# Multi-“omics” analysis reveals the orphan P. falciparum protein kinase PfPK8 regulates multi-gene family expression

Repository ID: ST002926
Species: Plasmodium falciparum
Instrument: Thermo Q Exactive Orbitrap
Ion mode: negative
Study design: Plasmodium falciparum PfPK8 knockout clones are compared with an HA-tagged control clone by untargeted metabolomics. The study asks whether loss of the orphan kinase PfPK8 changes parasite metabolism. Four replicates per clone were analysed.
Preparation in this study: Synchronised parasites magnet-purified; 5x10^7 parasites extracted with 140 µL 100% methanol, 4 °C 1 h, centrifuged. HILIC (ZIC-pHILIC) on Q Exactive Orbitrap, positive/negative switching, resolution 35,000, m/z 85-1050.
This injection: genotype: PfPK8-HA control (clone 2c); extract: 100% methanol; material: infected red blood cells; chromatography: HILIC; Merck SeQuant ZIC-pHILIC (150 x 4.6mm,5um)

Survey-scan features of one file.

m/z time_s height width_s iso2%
221.049 253 1.2e5 5 -
257.212 253 1.2e5 7 -
313.166 253 1.2e5 6 -
896.602 253 1.1e5 14 -
687.520 253 1.1e5 11 -
894.588 253 9.1e4 8 -
645.306 253 8.7e4 8 -
193.100 253 7.7e4 7 -
834.591 254 4.6e5 49 -
413.197 254 2.6e5 19 -
255.160 254 2.6e5 12 -
780.539 254 1.9e5 42 -
726.508 254 1.4e5 19 -
731.543 254 1.3e5 18 -
523.288 254 9.4e4 12 -
620.294 254 7.8e4 7 -
88.286 254 7.4e4 11 -
803.567 255 1.1e5 13 -
253.144 256 2.0e5 12 -
287.186 256 1.0e5 8 -
285.065 256 8.6e4 5 -
95.954 256 4.7e4 29 -
524.299 257 3.9e5 14 -
767.542 257 3.7e5 49 -
522.284 257 3.3e5 12 -
283.297 257 3.1e5 13 -
112.994 257 2.9e5 13 -
233.155 257 2.7e5 46 -
243.196 257 1.5e5 8 -
179.057 257 1.2e5 5 -
830.591 257 1.0e5 13 -
809.577 257 9.7e4 8 -
255.262 258 4.1e5 10 -
823.587 258 3.8e5 57 -
718.531 258 3.3e5 41 -
619.289 258 2.2e5 8 -
193.051 258 1.3e5 18 -
838.557 258 9.6e4 10 -
860.537 258 9.4e4 20 -
722.514 258 9.4e4 10 -
225.113 258 7.5e4 5 -
177.121 258 7.5e4 12 -
296.296 258 7.5e4 18 -
273.134 258 7.3e4 13 -
820.731 258 6.9e4 5 -
94.291 258 6.1e4 5 -
744.492 258 5.2e4 25 -
313.238 259 3.9e5 10 -
156.116 259 2.7e5 11 -
301.166 259 1.6e5 22 -
595.288 259 1.5e5 12 -
154.087 259 1.2e5 28 -
187.134 259 1.2e5 10 -
729.527 259 6.9e4 11 -
241.144 260 2.0e5 13 -
520.268 260 1.0e5 7 -
758.572 260 1.0e5 10 -
299.150 260 1.0e5 12 -
281.282 260 8.7e4 12 -
1012.769 260 8.6e4 18 -
165.056 260 8.4e4 5 -
875.685 260 8.1e4 6 -
239.085 260 7.1e4 11 -
94.067 260 5.2e4 10 -
245.139 261 1.0e5 13 -
229.181 261 9.8e4 6 -
183.103 261 9.1e4 6 -
763.564 262 4.2e5 38 -
231.160 262 9.5e4 11 -
228.124 262 8.3e4 22 -
284.284 262 4.7e4 7 -
89.024 262 1.9e5 93 -
273.171 262 9.4e4 15 -
185.112 262 8.6e4 19 -
405.312 262 5.8e4 9 -
490.875 262 5.5e4 20 -
112.979 263 2.1e5 7 -
145.051 263 1.2e5 14 -
311.236 263 6.8e4 18 -
255.268 264 2.1e5 13 -
155.108 264 9.8e4 6 -
285.134 264 7.9e4 9 -
644.599 264 6.8e4 21 -
648.629 265 9.5e4 6 -
255.277 265 9.3e4 18 -
379.753 265 8.9e4 6 -
311.099 265 8.0e4 6 -
153.092 265 6.7e4 22 -
193.123 265 6.3e4 14 -
832.575 266 1.2e5 25 -
231.124 266 9.3e4 7 -
698.482 266 8.2e4 5 -
170.113 266 7.3e4 7 -
571.289 267 2.7e5 12 -
149.108 267 2.6e5 10 -
173.118 267 2.2e5 12 -
91.022 267 1.8e5 6 -
762.506 267 1.6e5 22 -
85.029 267 8.9e4 14 -
299.223 268 4.5e5 9 -
208.062 268 3.6e5 9 -
269.139 268 5.6e4 17 -
254.249 269 1.5e5 21 -
282.280 269 1.4e5 26 -
149.609 269 9.9e4 4 -
259.155 269 9.1e4 17 -
287.150 269 7.1e4 7 -
243.124 270 4.2e5 14 -
187.007 270 4.0e5 26 -
224.093 270 2.5e5 9 -
125.097 270 9.7e4 11 -
685.505 270 8.1e4 5 -
94.067 270 5.3e4 5 -
219.175 271 1.4e5 208 -
226.181 271 1.3e5 13 -
526.294 271 1.1e5 9 -
211.098 271 1.1e5 8 -
164.072 271 9.0e4 18 -
300.226 271 8.1e4 10 -
149.082 271 6.4e4 16 -
197.118 271 6.1e4 10 -
227.129 272 2.5e5 13 -
311.140 272 8.1e4 6 -
874.677 272 7.0e4 17 -
137.941 272 6.7e4 26 -
250.145 272 6.6e4 5 -
163.076 273 2.3e5 9 -
112.996 273 1.7e5 6 -
215.165 273 1.3e5 11 -
217.144 273 9.1e4 14 -
90.953 273 8.3e4 6 -
405.262 273 7.1e4 5 -
986.752 273 6.3e4 13 -
255.205 274 2.3e5 11 -
283.231 274 1.9e5 5 -
805.587 274 1.4e5 9 -
271.118 274 1.1e5 10 -
206.163 274 1.0e5 26 -
296.259 274 8.1e4 23 -
727.519 274 6.9e4 13 -
283.290 275 1.7e5 5 -
88.040 275 7.1e4 5 -
163.105 276 8.5e4 11 -
341.233 276 7.9e4 5 -
284.114 276 7.0e4 7 -
94.067 276 5.7e4 5 -
273.134 276 5.5e4 10 -
386.238 277 1.6e5 12 -
500.278 277 1.6e5 14 -
255.124 277 7.7e4 9 -
797.536 277 7.1e4 12 -
671.466 277 5.7e4 11 -
229.108 278 3.8e5 13 -
112.994 278 2.7e5 11 -
583.346 278 1.5e5 14 -
502.293 278 5.9e4 9 -
185.118 279 4.4e5 10 -
142.100 279 4.1e5 8 -
584.357 279 3.2e5 16 -
480.309 279 2.5e5 13 -
159.103 279 1.0e5 12 -
238.072 279 8.1e4 6 -
197.082 279 8.0e4 9 -
1009.746 279 7.2e4 11 -
604.324 279 6.4e4 6 -
142.602 279 6.3e4 6 -
201.150 280 1.0e5 7 -
203.129 281 1.0e5 13 -
111.082 281 8.2e4 6 -
268.083 281 6.0e4 6 -
242.176 282 3.8e5 8 -
540.331 282 2.4e5 14 -
476.278 282 2.2e5 12 -
580.325 282 1.8e5 13 -
585.361 282 1.4e5 11 -
245.139 282 8.5e4 17 -
114.990 282 6.8e4 12 -
121.041 282 5.6e4 25 -
860.539 282 5.5e4 8 -
400.253 282 5.2e4 7 -
213.113 283 3.5e5 9 -
448.307 283 2.4e5 8 -
474.262 283 2.0e5 9 -
568.363 283 1.2e5 13 -
327.217 283 7.4e4 15 -
419.257 283 6.8e4 5 -
464.314 283 6.3e4 10 -
211.098 283 5.9e4 6 -
729.529 283 5.8e4 8 -
112.993 284 2.7e5 6 -
255.114 284 1.5e5 7 -
257.103 284 9.8e4 10 -
409.234 284 9.2e4 7 -
331.130 284 9.1e4 5 -
156.097 284 7.5e4 7 -
435.252 284 7.1e4 6 -
179.056 284 6.8e4 5 -
554.347 284 6.6e4 11 -
216.096 284 6.1e4 4 -
758.568 284 5.9e4 11 -
